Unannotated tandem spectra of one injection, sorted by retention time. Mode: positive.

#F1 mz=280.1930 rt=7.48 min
60-100%: 202.0528
25-60%: 95.0864 155.0721
5-25%: 82.0772 100.1180 121.1031 123.0809 125.0245 128.0648 135.1178 194.0945 201.0416 201.0563 209.1125 239.0602 262.1561 264.1689 265.1866

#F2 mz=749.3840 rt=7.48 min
60-100%: 667.7853
25-60%: 728.8939
5-25%: 89.0608 353.2269 432.0582 458.1096 467.2399 522.2604 527.2901 536.2021 538.2966 538.8184 586.8365 629.3251 640.3915 683.8542 722.8866 732.3844

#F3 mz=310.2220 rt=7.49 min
60-100%: 97.0800 107.0571 191.1527 195.0749 228.0785
25-60%: 55.0528 93.0345 95.0848 107.0440 135.0862 173.1255 221.1465 223.1231 236.1503 236.1614 252.1705 269.1572 293.2080

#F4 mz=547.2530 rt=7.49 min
60-100%: 340.1039
25-60%: 139.9173 153.0671 201.1191 217.0926 245.1564 380.0820 382.6570 390.2211 433.2511 437.4172 448.3018 502.1522 508.2677 518.2454 530.2521 537.7653
5-25%: 237.1137

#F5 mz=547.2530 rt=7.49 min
60-100%: 396.1945 466.7495 531.2899
25-60%: 203.0712 223.0730 303.1367 379.0077 420.6930 432.2147 440.7555 450.2515 470.4539 475.3173 491.2149 524.3691 528.3346 528.5753 529.2687

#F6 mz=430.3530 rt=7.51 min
60-100%: 327.9955
25-60%: 147.1199 245.0490 305.2701 348.3038 349.3053
5-25%: 137.0592 138.0546 145.0694 173.0999 199.1080 229.1215 256.2437 263.1963 288.1611 325.1916 331.2681 391.2512

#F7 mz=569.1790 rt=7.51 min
60-100%: 129.0554 298.1154 370.8673 397.1438 409.3123 421.2072 449.2347 450.8019 457.7960 511.1628
25-60%: 169.1715 303.1045 343.9188 353.2122 357.1910 378.2153 399.1292 533.2946

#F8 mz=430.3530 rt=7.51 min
60-100%: 348.2981
25-60%: 153.1298 183.0618 213.1961 251.0625 326.2073 331.1595 331.2938 348.2438 349.2324 357.1848 362.0895 390.1206 391.0207 393.2313 423.2218
5-25%: 122.1036 189.1376

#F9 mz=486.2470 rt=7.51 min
60-100%: 151.1175 205.0950 226.1069 257.0482 271.1263 302.1564 348.1830 390.2191 400.0794 402.2103 429.3150 445.0643 449.2358 451.1137 458.3092 464.2209 468.2734
25-60%: 277.2292

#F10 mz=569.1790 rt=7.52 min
60-100%: 267.1244 398.2118 464.9507 541.2560 552.0565 563.6396
25-60%: 185.0798 187.0965 194.0518 213.1964 251.1117 301.1836 348.1530 366.2010 368.1651 371.0595 486.9814 510.2694

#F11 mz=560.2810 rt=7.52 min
60-100%: 531.2800
25-60%: 80.9548 159.0763 223.1584 304.2025 349.1587 413.1129 425.2437 429.2530 432.1861 438.1936 465.4196 476.4621 487.9185 501.2918 502.2851 546.9852 551.7889

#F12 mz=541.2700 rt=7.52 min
60-100%: 438.7500 499.8052
25-60%: 234.1480 237.1511 259.2122 262.9973 292.7148 293.2098 299.1448 370.1736 419.7562 427.0698 441.8083 446.2515 459.9747 501.2786 502.2501 505.7903

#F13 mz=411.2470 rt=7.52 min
60-100%: 287.1027 353.2335 365.1837
25-60%: 72.0389 153.0287 213.9918 255.1604 266.1614 282.1027 284.2087 289.0496 329.0691 351.2242 353.2224 359.7668 371.1310 393.2715 393.2842

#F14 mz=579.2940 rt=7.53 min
60-100%: 153.1407 273.1416 275.1142 358.1867 371.7045 551.2830 557.9759
25-60%: 140.0658 302.2638 343.1647 418.3331 431.2508 431.3239 463.1769 469.5438 482.7649 492.2906 503.0450

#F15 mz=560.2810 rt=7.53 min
60-100%: 177.1163 267.1646 321.1683 330.1975 382.0105 441.2155 474.0514 475.2620 495.9146 499.2020 502.2740 551.2801 551.3194
25-60%: 163.1148 167.0391 231.1529 433.4979 526.3425

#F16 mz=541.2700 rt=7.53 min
60-100%: 191.1093 281.1689 297.1677 316.1470 394.8118 435.2863 441.8000 491.6915 520.6803
25-60%: 193.0901 275.0693 302.1265 303.0797 388.8145 399.9054 423.7649 500.1849 531.5390

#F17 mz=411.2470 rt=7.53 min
60-100%: 277.1634 353.2343 411.2410
25-60%: 100.9708 159.0862 179.0713 201.1271 208.0975 209.0963 300.2995 300.8937 307.2766 335.2171 338.1662 393.2856
5-25%: 141.9137 251.1418 281.1072

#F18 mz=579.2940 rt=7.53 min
60-100%: 560.2933 579.2886
25-60%: 393.7524 502.2636 546.5805 572.3207
5-25%: 149.0514 210.1334 293.1659 301.0692 307.1505 342.7410 420.2276 447.3105 456.9414 464.2342 539.3258 550.2947

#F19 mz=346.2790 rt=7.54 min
60-100%: 246.2218
25-60%: 110.0974 136.1127
5-25%: 77.0459 93.0726 105.0684 119.0942 135.1168 138.1271 147.1166 149.1368 149.1459 164.1538 177.1593 178.1668 289.1367 328.2967 329.3119

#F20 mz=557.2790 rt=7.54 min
60-100%: 352.1682 394.2055 464.2278 528.2724 548.2879
25-60%: 129.0578 171.0712 197.0905 281.0848 311.0248 340.2131 393.2319 397.1906 432.2438 443.2331 491.3020 512.9694 540.3835

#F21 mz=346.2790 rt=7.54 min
60-100%: 246.2224
25-60%: 136.1145
5-25%: 87.0626 93.0779 95.0827 110.0972 131.0860 138.0879 138.1287 147.1163 160.1232 162.1283 164.1461 176.9941 190.1596 219.8677 247.2261 265.1661

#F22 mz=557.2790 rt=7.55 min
60-100%: 557.2772
25-60%: 331.0809 452.2473 548.2816
5-25%: 131.0478 161.0829 171.0896 218.1326 250.0892 279.1958 309.1383 339.1967 401.0689 442.0118 508.1209 528.7838 539.2798 548.7910

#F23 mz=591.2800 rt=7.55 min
60-100%: 591.2883
5-25%: 125.0958 137.1084 143.1179 309.2194 336.2056 361.2757 393.2170 450.2400 456.1761 481.3046 489.2278 513.2573 545.9736 562.2785 573.3407 580.0633 583.3374

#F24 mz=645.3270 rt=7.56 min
60-100%: 446.7416 584.3673
25-60%: 166.0822 201.1315 203.2145 267.2007 380.1815 493.9753 512.2838 522.1536 525.2648 562.0234 562.4324 587.2919 595.7220 603.1956 637.3318
5-25%: 401.1654

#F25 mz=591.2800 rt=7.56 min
60-100%: 352.1957 381.6699 449.2425 573.3874
25-60%: 87.0454 133.0890 261.1456 264.9598 265.0760 285.1733 290.1066 391.2120 397.2180 428.2247 445.2826 452.2231 501.1486 557.7835

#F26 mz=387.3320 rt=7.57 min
60-100%: 268.2638
5-25%: 91.0561 96.0440 211.1956 228.1063 269.2710 274.1137 297.1647 305.1337 308.2578 329.1722 346.2521 365.2347
0-5%: 88.1102 149.1306 207.1390 370.2405 370.3275

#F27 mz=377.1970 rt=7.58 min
60-100%: 129.0192
25-60%: 377.2023
5-25%: 81.0318 111.0106 111.0159 139.0040 181.1411 185.0744 185.0837 189.1329 213.1986 223.1768 288.2314 310.2682 317.1158 317.1909 319.1867 359.2274

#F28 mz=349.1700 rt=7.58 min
60-100%: 291.1568
5-25%: 163.0767 193.0841 193.0925 249.1487 273.1423 273.1568 331.1994
0-5%: 95.0528 141.0685 178.0972 194.0892 203.0997 274.1608 292.1550 292.1662 331.1864 332.1965

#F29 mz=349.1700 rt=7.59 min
60-100%: 291.1572
5-25%: 163.0715 193.0847 249.1433 273.1465 292.1687 313.1820 331.1891
0-5%: 100.1158 125.0212 139.0596 192.1113 194.0880 203.1098 257.1566 268.1130 272.1557 277.1448

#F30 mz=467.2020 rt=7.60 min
60-100%: 269.1091 467.2057
25-60%: 207.0634 261.2059
5-25%: 164.0208 186.9234 203.0371 293.1454 299.1900 320.2362 323.1150 331.0985 370.7000 386.2171 391.2213 393.0863 424.2899 427.1641

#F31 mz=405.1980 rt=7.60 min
60-100%: 163.0516 255.1459 268.1730 319.1462 347.1890 369.2018
25-60%: 74.0254 112.9584 184.0602 192.9417 196.1335 201.1100 279.1093 297.1569 321.1949 345.9230 363.2187 388.1040

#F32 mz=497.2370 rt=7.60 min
60-100%: 380.2135
25-60%: 144.0900 163.0009 265.1179 282.9902 317.0947 321.0970 333.7842 355.1089 356.9417 380.1469 398.1013 401.4350 407.2812 409.1046 414.8268 480.2723
5-25%: 242.1883

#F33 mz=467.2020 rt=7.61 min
60-100%: 269.1161
5-25%: 98.9169 121.1020 140.0665 207.0658 235.1329 259.1003 304.7774 331.0986 331.7315 349.1266 367.2147 385.2872 426.1706 432.7672 435.3227 457.7816 467.1970

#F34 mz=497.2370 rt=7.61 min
60-100%: 100.1142 367.2473 377.0512 394.4387 394.7666 405.0723 433.7042
25-60%: 146.1104 207.1119 228.1636 279.0120 292.1201 363.1879 416.7390 434.0224 451.0770 479.3153 489.2390

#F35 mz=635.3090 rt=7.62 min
60-100%: 579.3179 612.3556
25-60%: 121.0982 287.1320 452.2621 452.7141 550.2578 561.3373 565.2947 568.8599 602.3115
5-25%: 72.0482 360.7389 431.2165 505.0277 537.2177 581.3337 585.4664

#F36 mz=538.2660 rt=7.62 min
60-100%: 279.1110 289.1564 416.2292
25-60%: 89.0646 133.0869 153.0541 221.1320 283.9621 294.0834 297.1760 389.1786 435.0982 437.2457 468.2390 486.2824 488.7766 492.2776 499.9254

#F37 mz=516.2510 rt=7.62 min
60-100%: 296.1680
25-60%: 217.1294 296.1933 494.2606
5-25%: 83.9960 213.9956 217.1105 246.9847 251.1192 267.1992 320.2303 353.7534 401.2787 473.2863 476.1854 499.3264 508.7544 509.1610

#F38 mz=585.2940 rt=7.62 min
60-100%: 533.3096 546.3466 585.2893
25-60%: 89.0613 167.0726 171.0598 338.1765 387.2029 409.9696 418.2117 449.2499 463.1432 522.1852
5-25%: 281.1494 296.1892 299.0947 454.2394 482.2930

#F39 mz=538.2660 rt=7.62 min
60-100%: 144.0826 481.2785
25-60%: 81.0757 89.0621 133.0914 177.1671 227.1815 311.1893 365.2441 366.1604 382.2444 386.7689 394.1564 422.2114 449.7448 482.8846 509.2549 520.3123

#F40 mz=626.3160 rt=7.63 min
60-100%: 227.1726 280.0874 355.2034 572.2516 587.3314 601.3292 613.7957 617.8638
25-60%: 342.3559 351.7459 388.2064 396.3068 449.2083 509.2608 519.4114 554.3538 568.5340 598.7709

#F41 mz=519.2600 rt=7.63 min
60-100%: 241.0486 245.1633 246.2034 253.7206 272.2040 358.8031 375.1960 382.1530 437.7389 478.2741 489.2632
25-60%: 87.0501 163.1465 265.1894 340.8501 345.2187 371.2304 474.3238

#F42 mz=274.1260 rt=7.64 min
60-100%: 117.0787 205.1034 217.1124
25-60%: 172.1148 183.0820 192.9491 204.1043 209.0015 217.0957 227.8638 228.0928 230.0275 232.1730 241.1028 242.1165 256.1468 256.2675
5-25%: 189.1574

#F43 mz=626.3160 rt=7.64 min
60-100%: 331.1602 440.2256 453.1923 597.8069
25-60%: 247.0978 265.0952 312.9742 421.1640 456.2159 494.2166 522.9137 586.0999 587.0991 587.3917 597.8368 598.8256 605.2638 617.3405

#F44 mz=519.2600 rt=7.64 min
60-100%: 99.0467 114.0955 134.0544 207.0954 438.2740 484.3176 497.8515 502.8107
25-60%: 139.0111 288.9584 302.0724 306.0190 437.1133 448.7410 462.8102 470.2722 476.3559 502.3196

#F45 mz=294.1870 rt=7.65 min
60-100%: 212.1464 222.1259
25-60%: 85.0683 91.0555 93.0698 124.0479 235.1425 266.1550 283.0768
5-25%: 95.0551 123.0804 134.0743 179.1031 191.1849 223.1247 234.1155 264.1541 276.1446

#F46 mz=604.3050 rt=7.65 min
60-100%: 392.8906 459.9894 575.3005 595.3134
25-60%: 144.0762 261.0979 308.1033 322.1295 354.2053 365.0573 365.9779 401.2173 419.1816 522.2527 539.9629 555.8251 563.3522 569.3683

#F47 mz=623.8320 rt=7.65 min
60-100%: 623.8340
5-25%: 390.9771 426.8195 517.8265 594.3029 606.2966
0-5%: 207.0672 286.1395 302.8414 319.0911 359.1759 377.7044 383.1673 399.2268 573.2624 578.3002 588.2792 605.3650

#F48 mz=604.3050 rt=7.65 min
60-100%: 121.0731 543.2363 575.8024 577.2811
25-60%: 242.1528 327.2128 371.1920 449.2096 512.4077 516.2879 551.3118 560.8090 564.7732 571.3956 576.2909 578.3115 584.7142 586.1826

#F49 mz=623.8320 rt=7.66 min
60-100%: 623.8331
5-25%: 508.4608 509.4313 542.8101 594.3169 594.8317 609.9437 614.3431
0-5%: 112.1138 282.1169 321.7859 382.2816 408.2117 452.8374 570.3073 578.4423 582.3246 583.2762

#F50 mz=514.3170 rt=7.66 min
60-100%: 152.1093
25-60%: 245.1353 252.1911 252.2044
5-25%: 124.1125 133.0892 171.1021 211.1557 227.1237 266.1200 270.2068 326.2405 358.2202 359.2063 365.1710 391.2765 416.1804 514.3232

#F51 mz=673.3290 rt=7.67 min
60-100%: 673.3250
25-60%: 281.1106 417.1881 608.3739 626.3590 654.7924
5-25%: 112.1167 183.0292 331.1869 352.2987 425.7167 428.2712 439.1112 439.2567 517.4415 624.8402 628.3489 656.4313

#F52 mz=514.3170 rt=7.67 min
60-100%: 152.1088 270.2116
25-60%: 100.1174 170.1257 188.0913 252.1968 254.1720 469.1869 514.3245
5-25%: 125.0984 245.1278 261.1415 353.2148 371.2226 385.1586 395.2297 405.8750 415.3164

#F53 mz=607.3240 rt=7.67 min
60-100%: 607.3210
5-25%: 121.0979 206.1456 228.1036 267.2162 331.1422 370.1999 451.0599 472.1843 504.2794 518.7985 529.2828 552.5797 567.8371 576.8647 584.7657 590.8794 599.2982

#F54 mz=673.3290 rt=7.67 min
60-100%: 232.1582 239.1983 313.1678 413.2295 491.0421 589.6420
25-60%: 99.0414 168.0734 203.0629 331.1879 345.1533 380.1330 543.2577 557.3373 588.7648 600.3378 645.3481 656.2683

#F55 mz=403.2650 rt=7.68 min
60-100%: 205.1308 207.1492 258.1914 267.1526 267.1646 277.1358 285.1370 316.1714 317.1794 368.2616
25-60%: 128.0684 155.1261 204.0681 251.1076 295.1510 304.1687 327.0752 343.1967

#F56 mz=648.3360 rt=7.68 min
60-100%: 202.0558 360.2115 522.2297 601.2928
25-60%: 195.1402 359.1805 367.9357 371.2501 427.1010 481.1552 495.4660 499.2685 534.8474 591.2302 612.2865 613.3947 639.3357 639.8788

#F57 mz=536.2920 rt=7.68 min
60-100%: 93.0652 119.0895 221.0879 348.1797
25-60%: 133.0890 177.1093 222.1076 292.1958 315.1486 335.1009 389.2600 394.1249 401.2534 402.2267 421.1424 424.2052 490.2132 501.3282

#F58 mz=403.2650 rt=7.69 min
60-100%: 106.0356 277.1510 363.2179 368.3044
25-60%: 97.0997 100.1134 123.1192 124.0811 212.0551 221.1171 288.3045 300.0729 300.2024 347.2006 357.2246 363.2042 385.1492 386.2352

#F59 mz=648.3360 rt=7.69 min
60-100%: 97.9919 99.9831 160.0731 388.1260 515.2965 516.8384 517.2318 575.3259 591.1642 626.8545 645.0856
25-60%: 349.7093 362.0570 564.7565 567.0792 615.7568 617.3654 640.9776

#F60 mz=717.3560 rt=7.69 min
60-100%: 717.3652
5-25%: 267.2023 273.1537 313.2014 379.1870 487.3161 534.1321 539.8168 712.3707
0-5%: 177.1144 220.1618 254.1696 387.4343 504.9749 540.2720 614.3270 632.9551 654.1958

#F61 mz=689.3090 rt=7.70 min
60-100%: 251.0867 280.1598 321.0199 442.1550 514.8934 577.0801 621.3026 631.3229 644.8369
25-60%: 265.1610 280.0756 324.9044 407.2627 475.1552 591.2249 626.3158 673.3642 681.3172

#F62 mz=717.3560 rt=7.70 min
60-100%: 111.0446 177.1112 590.1896 689.3770 708.9131
25-60%: 296.1784 309.2283 388.3036 410.7896 459.1201 552.2615 580.6516 594.9594 603.2908 613.2858 626.8310 640.2404 646.7418

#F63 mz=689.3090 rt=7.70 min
60-100%: 281.1692 376.9196 647.8305 671.0050 689.3083
25-60%: 168.9376 239.1504 259.2294 323.0688 327.6808 372.2031 395.2150 418.2447 524.0460 558.0846 589.2749 603.2534 660.3478

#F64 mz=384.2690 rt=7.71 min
60-100%: 128.0683 210.1526 285.1992
25-60%: 101.0604 111.0462 239.1441 257.1513 302.2140 302.2326
5-25%: 139.9962 182.1631 220.1009 235.0756 270.1495 272.1047 288.2323 321.2279 343.2124

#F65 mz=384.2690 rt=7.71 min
60-100%: 128.0695 182.1557 210.1512 302.2222
25-60%: 101.0608 110.0627 111.0438 182.1470 210.1436 211.1515 259.1784 266.1895 285.1331 287.2199 344.2399
5-25%: 128.0614 239.1055 343.1536

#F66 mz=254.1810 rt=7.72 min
60-100%: 95.0907
25-60%: 85.0323 109.1017 172.0746
5-25%: 93.0675 93.0741 96.0926 107.0876 113.0975 119.0893 137.1388 155.1037 172.1728 184.0734 212.1073 212.1330 212.2322 239.1409

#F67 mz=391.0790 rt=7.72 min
60-100%: 253.0556 313.0726
25-60%: 209.0641 260.8958
5-25%: 126.1384 153.0572 167.0518 225.2029 227.0487 232.0811 236.1749 279.1013 289.1314 320.9974 331.0825 333.1698 345.2058 373.2413

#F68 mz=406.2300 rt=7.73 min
60-100%: 226.1632 270.1288 279.1306 349.1877
25-60%: 80.9490 101.1171 122.8972 224.0869 225.0643 232.0137 252.1089 276.1898 279.1662 285.1728 310.1513 325.0309 365.2224 388.3372

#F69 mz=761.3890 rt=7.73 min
60-100%: 399.1941 547.0772 741.4540 744.2507
25-60%: 194.1469 385.1980 486.3879 593.6801 601.1548 602.3612 604.3193 634.2964 647.8298 648.0001 659.1008 719.4276 733.0726 738.2016

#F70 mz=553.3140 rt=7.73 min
60-100%: 161.0759 272.9018 318.1385 381.2030 535.3254 536.2929
25-60%: 155.0726 213.1067 239.1210 360.2469 414.1706 417.1092 434.2726 438.2195 473.9951 513.2172 514.2219 523.7697

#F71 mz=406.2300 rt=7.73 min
60-100%: 121.1135 265.1554 277.1838 365.2152
25-60%: 122.1007 161.0776 185.0879 212.1599 227.0366 235.1553 241.1409 260.0311 263.1153 283.1745 315.2360 323.1609 347.2455 361.1594

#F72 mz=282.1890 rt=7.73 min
60-100%: 191.1040 211.1349 236.1853 239.1227
25-60%: 95.0595 95.0836 100.1245 100.9705 146.0945 148.0776 177.0607 210.1381 235.0563 237.1214 253.1920 264.1784
5-25%: 81.0699 172.8683

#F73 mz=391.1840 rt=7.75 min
60-100%: 198.1943 214.1052 291.2544 317.1725 321.1403 331.1894 350.2593
25-60%: 159.0982 161.9789 195.0093 224.1054 225.1022 233.1258 253.1457 280.1167 330.7046 335.1874 363.2138

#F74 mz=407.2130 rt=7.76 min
60-100%: 349.2010
25-60%: 251.1240 389.2295
5-25%: 85.0997 181.1829 193.0836 194.0993 211.0859 242.1201 266.0967 279.1571 319.2175 322.2751 325.0787 335.1202 335.2281 347.1917 389.2477

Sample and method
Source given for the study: cover crops
Preparation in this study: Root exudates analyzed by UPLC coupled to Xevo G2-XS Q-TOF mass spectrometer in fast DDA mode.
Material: root exudate
Study: CoverCrop RootExudates LCMS/MS DDA
Accession: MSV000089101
